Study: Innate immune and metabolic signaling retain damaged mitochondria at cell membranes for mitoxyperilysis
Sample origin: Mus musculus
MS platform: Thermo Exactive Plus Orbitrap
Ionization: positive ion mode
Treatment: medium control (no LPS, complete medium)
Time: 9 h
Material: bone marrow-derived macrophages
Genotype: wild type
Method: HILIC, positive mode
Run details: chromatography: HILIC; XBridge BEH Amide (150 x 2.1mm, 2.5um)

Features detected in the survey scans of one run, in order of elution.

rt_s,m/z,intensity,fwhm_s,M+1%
1136,336.999,6.7e5,9,-
1136,271.053,5.8e5,9,-
1136,305.000,5.7e5,11,-
1136,283.018,4.6e5,20,-
1136,797.138,4.2e5,14,-
1136,269.045,4.1e5,34,-
1136,419.002,4.0e5,9,-
1136,526.988,3.7e5,34,-
1136,326.982,3.6e5,11,-
1136,501.005,3.5e5,9,-
1136,665.010,2.9e5,9,-
1136,408.985,2.9e5,11,-
1138,469.128,2.5e6,14,19
1138,387.124,1.8e6,14,16
1138,633.133,1.7e6,14,24
1138,551.131,1.7e6,16,16
1138,60.045,1.2e6,9,-
1138,343.160,9.0e5,16,-
1138,620.970,7.2e5,39,-
1138,656.948,5.6e5,57,-
1138,567.989,4.3e5,36,-
1138,784.975,3.4e5,64,-
1138,879.140,2.9e5,11,-
1141,268.881,8.4e5,34,-
1141,104.107,8.2e5,25,-
1141,702.972,5.6e5,59,-
1141,104.964,4.7e5,23,-
1141,364.046,4.7e5,64,-
1141,282.043,2.8e5,39,-
1141,228.983,2.2e5,23,-
1143,282.055,4.6e5,9,-
1143,646.986,4.1e5,9,-
1143,283.014,3.9e5,64,-
1143,186.928,3.3e5,34,-
1143,740.117,2.3e5,9,-
1143,245.957,2.2e5,57,-
1145,625.003,3.3e5,7,-
1145,668.968,3.2e5,9,-
1145,690.949,3.0e5,11,-
1145,574.962,2.7e5,45,-
1145,260.074,2.5e5,11,-
1147,331.110,2.6e6,16,16
1147,435.095,7.2e5,18,-
1147,517.099,5.5e5,11,-
1147,412.106,5.0e5,52,-
1147,599.101,4.7e5,14,-
1147,681.103,4.2e5,11,-
1147,705.989,4.0e5,9,-
1147,286.089,3.5e5,11,-
1147,662.026,3.4e5,9,-
1147,763.105,3.3e5,18,-
1147,214.021,3.1e5,48,-
1147,621.083,3.0e5,11,-
1150,188.999,1.9e6,196,-
1150,353.092,1.2e6,16,15
1150,309.128,9.8e5,16,-
1150,456.965,9.2e5,48,-
1150,251.032,5.2e5,81,-
1150,684.007,4.1e5,11,-
1150,255.986,3.6e5,55,-
1150,330.103,3.5e5,25,-
1150,444.967,3.2e5,41,-
1150,187.062,2.7e5,30,-
1150,690.974,2.5e5,18,-
1150,276.166,2.3e5,9,-
1152,374.962,7.4e5,41,-
1152,538.969,6.2e5,61,-
1152,105.020,4.5e5,30,-
1152,308.121,4.5e5,27,-
1152,362.964,4.3e5,32,-
1152,467.996,3.9e5,25,-
1152,286.139,3.6e5,18,-
1152,268.951,3.0e5,41,-
1152,608.974,2.2e5,14,-
1152,318.006,2.2e5,18,-
1154,750.410,7.7e5,14,135
1154,743.084,7.6e5,9,143
1154,269.115,5.5e5,16,-
1154,268.883,5.0e5,21,-
1154,385.993,4.5e5,30,-
1154,105.021,4.0e5,14,-
1154,353.080,3.2e5,9,-
1157,221.987,9.8e5,34,-
1157,303.990,5.4e5,32,-
1157,758.072,5.3e5,7,89
1157,227.114,5.2e5,11,-
1157,249.095,4.4e5,11,-
1157,766.061,3.9e5,9,-
1157,765.400,3.7e5,11,-
1157,271.077,3.7e5,9,-
1157,810.025,3.5e5,9,-
1157,236.003,2.7e5,34,-
1157,550.000,2.5e5,30,-
1157,772.392,2.4e5,9,-
1157,186.929,2.3e5,18,-
1159,226.988,1.0e6,69,-
1159,546.203,7.3e5,16,20
1159,650.186,7.1e5,16,17
1159,204.087,5.9e5,21,-
1159,271.972,3.5e5,52,-
1159,222.097,3.4e5,9,-
1159,262.906,3.0e5,25,-
1159,280.961,2.9e5,41,-
1159,689.500,2.7e5,9,-
1159,199.991,2.6e5,50,-
1159,138.055,2.6e5,18,-
1159,672.168,2.5e5,11,-
1159,407.115,2.4e5,18,-
1159,648.499,2.3e5,18,-
1161,371.977,2.6e6,25,7
1161,617.986,9.4e5,25,-
1161,258.980,5.7e5,51,-
1161,781.991,5.3e5,23,-
1161,293.999,3.1e5,63,-
1161,282.977,2.8e5,39,-
1161,863.993,2.8e5,21,-
1161,340.982,2.5e5,43,-
1161,566.496,2.4e5,21,-
1161,186.076,2.3e5,18,-
1161,374.036,2.2e5,39,-
1163,453.981,1.7e6,23,11
1163,535.984,1.2e6,23,-
1163,313.111,7.8e5,9,-
1163,699.988,7.7e5,23,23
1163,335.093,6.1e5,9,-
1163,200.006,6.0e5,34,-
1163,607.498,3.7e5,18,-
1163,230.964,3.1e5,67,-
1163,374.127,2.8e5,11,-
1163,576.785,2.6e5,11,-
1163,333.125,2.5e5,14,-
1163,292.124,2.4e5,9,-
1163,388.873,2.3e5,32,-
1163,83.060,2.2e5,11,-
1163,450.018,2.2e5,61,-
1166,124.937,1.6e6,46,-
1166,291.129,8.8e5,9,-
1166,248.160,6.1e5,14,-
1166,270.142,4.6e5,16,-
1166,289.161,4.5e5,14,-
1166,284.888,3.2e5,44,-
1166,466.013,2.8e5,58,-
1166,311.143,2.5e5,9,-
1166,654.245,2.2e5,14,-
1168,292.959,1.5e6,52,-
1168,284.972,4.6e5,74,-
1168,327.930,3.0e5,23,-
1168,62.982,2.3e5,60,-
1170,120.966,1.3e6,51,-
1170,236.998,7.1e5,63,-
1170,167.980,4.8e5,35,-
1170,178.024,4.2e5,28,-
1170,305.948,3.6e5,44,-
1170,528.192,3.0e5,9,-
1173,128.953,2.4e6,65,-
1173,105.021,2.3e5,21,-
1175,524.962,3.7e5,12,-
1175,164.995,3.7e5,74,-
1175,156.042,2.7e5,56,-
1175,252.946,2.3e5,53,-
1175,135.003,2.2e5,67,-
1177,290.084,5.5e5,12,-
1177,261.155,4.7e5,9,-
1177,284.132,3.7e5,14,-
1177,358.121,3.3e5,16,-
1177,268.102,2.7e5,14,-
1177,312.066,2.5e5,16,-
1180,723.067,2.1e6,9,24
1180,308.080,9.0e5,9,-
1180,262.151,8.7e5,14,-
1180,805.070,8.2e5,9,-
1180,414.030,6.7e5,9,-
1180,229.050,4.3e5,9,-
1180,450.157,4.0e5,7,-
1180,619.036,2.9e5,9,-
1180,713.040,2.9e5,9,-
1180,578.036,2.7e5,12,-
1180,216.084,2.6e5,35,-
1180,537.035,2.4e5,9,-
1180,336.139,2.2e5,16,-
1182,155.974,2.0e6,9,-
1182,278.953,1.6e6,14,-
1182,360.956,1.1e6,19,-
1182,200.040,1.0e6,99,-
1182,197.001,8.8e5,9,-
1182,669.077,6.1e5,12,-
1182,196.951,5.4e5,16,-
1182,691.058,5.2e5,12,-
1182,173.985,4.4e5,12,-
1182,442.959,4.2e5,16,-
1182,330.072,2.8e5,70,-
1182,527.158,2.6e5,12,-
1182,671.073,2.5e5,12,-
1184,276.166,1.2e6,12,9
1184,298.148,4.7e5,12,-
1184,178.993,3.3e5,72,-
1184,320.130,3.0e5,14,-
1187,402.133,3.6e5,12,-
1189,859.793,3.1e5,9,-
1189,870.785,2.6e5,9,68
1189,881.776,2.3e5,9,75
1191,749.279,1.6e6,16,33
1191,246.156,7.9e5,14,-
1191,610.193,5.7e5,19,28
1191,370.051,4.8e5,72,18
1191,793.243,4.5e5,9,-
1191,360.111,4.4e5,12,-
1191,278.108,4.0e5,12,-
1194,427.094,2.3e6,14,12
1194,449.076,1.6e6,12,14
1194,234.144,1.6e6,14,10
1194,256.126,7.8e5,14,-
1194,471.058,7.5e5,12,-
1194,493.040,4.0e5,12,-
1194,290.119,2.2e5,12,-
1196,458.174,3.3e5,9,-
1198,556.048,1.4e6,14,13
1198,304.161,1.1e6,9,-
1198,638.051,8.6e5,14,16
1198,720.053,3.6e5,14,-
1198,326.142,2.7e5,9,-
1198,424.204,2.3e5,26,-
1201,168.964,2.7e6,19,-
1201,474.046,2.5e6,14,9
1201,288.058,6.1e5,19,-
1201,326.013,5.3e5,24,-
1201,347.995,3.0e5,16,-
1201,351.041,3.0e5,12,-
1201,433.044,2.8e5,12,-
1201,208.059,2.2e5,14,-
1203,482.197,1.4e6,14,21
1203,504.180,1.4e6,14,18
1203,526.162,4.2e5,14,-
1205,275.171,1.2e6,12,11
1205,297.153,5.0e5,12,-
1205,319.134,4.4e5,12,-
1205,401.138,3.3e5,9,-
1208,124.073,3.3e5,19,-
1208,524.957,2.3e5,9,-
1210,140.068,1.9e6,33,7
1210,359.203,3.2e5,21,-
1210,717.703,2.9e5,9,-
1212,102.091,8.3e5,60,-
1212,270.142,3.6e5,14,-
1212,290.145,2.8e5,21,-
1215,146.982,1.4e6,35,-
1215,284.132,8.8e5,10,-
1215,482.233,8.7e5,10,-
1217,178.059,1.9e6,14,-
1217,748.295,1.5e6,10,34
1217,240.131,8.6e5,10,-
1217,389.120,5.6e5,14,-
1220,232.140,3.3e6,12,7
1220,460.251,3.1e6,14,17
1220,303.177,2.6e6,12,10
1220,248.160,1.9e6,17,11
1220,272.017,4.6e5,120,-
1220,222.029,2.9e5,22,-
1220,445.216,2.5e5,12,-
1222,142.026,2.1e6,111,-
1222,432.227,5.0e5,14,33
1222,464.234,4.1e5,10,-
1222,201.123,3.8e5,12,-
1222,444.031,3.7e5,91,-
1222,129.102,3.4e5,17,-
1222,401.215,3.0e5,10,-
1222,364.064,2.8e5,77,-
1222,261.087,2.5e5,75,-
1222,372.733,2.4e5,14,-
1224,367.138,3.1e6,29,11
1224,262.175,1.5e6,12,11
1224,298.137,1.2e6,14,12
1224,205.118,8.2e5,19,-
1224,223.074,3.3e5,34,-
1224,289.980,2.7e5,86,-
1224,184.138,2.4e5,31,-
1227,532.187,1.6e6,10,19
1227,260.171,1.3e6,17,9
1227,185.070,5.4e5,41,-
1227,231.133,4.2e5,29,-
1227,554.168,3.7e5,10,-
1227,184.007,2.3e5,34,-
1227,86.096,2.2e5,67,-
1229,120.102,1.5e6,62,-
1229,547.283,9.3e5,12,22
1229,222.097,5.9e5,12,-
1229,124.087,5.7e5,12,-
1229,572.676,4.5e5,14,102
1229,228.134,3.7e5,26,-
1229,541.298,2.8e5,10,-
1232,138.055,9.7e5,31,-
1232,204.086,9.3e5,17,10
1232,158.012,9.1e5,17,-
1232,546.203,7.5e5,12,18
1232,181.028,6.0e5,14,-
1232,384.149,3.7e5,12,-
1232,213.123,3.0e5,31,-
1234,289.161,2.7e6,14,9
1234,140.002,2.6e6,17,4
1234,98.975,1.1e6,17,-
1234,125.000,6.2e5,43,-
1234,148.060,6.1e5,94,-
1234,108.056,3.7e5,102,-
1234,180.978,2.8e5,19,-
1234,292.102,2.4e5,43,-
1236,274.091,3.9e5,43,15
1236,98.984,3.1e5,53,-
1236,690.242,3.0e5,17,-
1239,446.235,7.2e5,14,16
1241,428.036,4.0e5,72,-
1241,428.261,3.5e5,22,17
1241,389.687,2.4e5,10,-
1244,234.144,3.2e6,14,9
1244,110.071,2.4e6,106,7
1244,657.233,1.7e6,34,24
1244,348.069,1.5e6,97,-
1244,186.077,1.2e6,46,-
1244,262.050,6.7e5,41,-
1244,130.050,5.7e5,99,-
1244,242.126,4.5e5,38,-
1244,132.077,4.5e5,89,-
1244,272.171,3.7e5,41,-
1244,400.144,2.6e5,12,-
1244,247.093,2.3e5,75,-
1246,290.145,1.2e6,22,11
1246,188.115,1.0e6,10,-
1246,142.123,9.4e5,230,-
1246,147.076,4.7e5,97,-
1246,111.055,4.3e5,109,-
1246,170.129,3.2e5,82,-
1246,704.725,3.1e5,10,49
1246,115.123,2.4e5,19,-
1248,345.077,1.7e6,70,12
1248,170.092,7.7e5,114,11
1251,484.276,1.2e6,10,26
1251,242.641,8.6e5,10,22
1251,262.139,6.3e5,39,10
1251,147.113,3.8e5,41,-
1251,240.131,3.4e5,17,-
1251,84.081,2.6e5,24,-
1253,366.138,1.4e6,14,-
1253,129.102,4.1e5,22,-
1253,425.206,3.6e5,10,-
1253,200.139,3.1e5,17,-
1256,784.282,1.2e6,12,64
1256,405.732,2.7e5,12,33
1256,795.273,2.4e5,12,69
1258,244.165,4.9e5,39,-
1260,261.155,2.9e6,15,10
1260,796.904,2.4e5,12,82
1260,885.821,2.2e5,15,93
1263,454.202,3.2e6,10,19
1263,828.087,2.5e6,10,-
1263,828.421,1.6e6,10,-
1263,827.920,1.4e6,10,152
1263,827.752,7.9e5,10,77
1263,710.075,7.6e5,10,-
1263,709.789,7.0e5,10,-
1263,709.932,6.7e5,10,-
1263,831.750,5.7e5,10,79
1263,831.583,5.1e5,10,122
1263,710.219,4.9e5,12,-
1263,710.362,3.5e5,10,-
1263,476.184,3.2e5,10,-
1268,440.187,7.7e5,12,21
1270,742.129,7.0e5,10,61
1270,741.878,4.7e5,10,119
1273,85.076,2.5e5,39,-
1277,790.574,7.1e5,10,-
1277,677.635,3.3e5,10,-
1280,790.240,1.1e6,10,49
1280,790.073,9.1e5,10,101
1280,673.275,4.8e5,10,-
1280,677.492,4.5e5,10,-
1280,312.177,4.2e5,24,13
1280,677.349,3.2e5,10,-
1280,315.202,3.1e5,17,-
1280,677.779,3.1e5,10,-
1280,789.906,2.9e5,10,61
1280,659.260,2.8e5,10,-
1282,792.074,4.6e5,10,-
1282,865.308,3.8e5,10,86
1282,792.408,2.7e5,15,-
1285,586.281,3.4e5,10,-
1285,293.644,2.7e5,12,-
1287,616.254,2.3e6,10,22
1287,308.631,2.2e6,10,21
1287,892.287,1.6e6,10,32
1287,870.305,1.5e6,12,35
1287,204.086,9.0e5,15,-
1287,708.253,5.5e5,10,-
1287,222.097,3.1e5,10,-
1290,232.140,2.4e6,19,10
1290,602.239,4.6e5,10,-
1290,307.149,2.8e5,17,-
1292,308.090,1.1e6,102,12
1294,528.192,3.5e5,41,23
1294,510.193,2.6e5,17,46
1299,239.105,6.4e5,89,9
1299,284.171,3.6e5,34,14
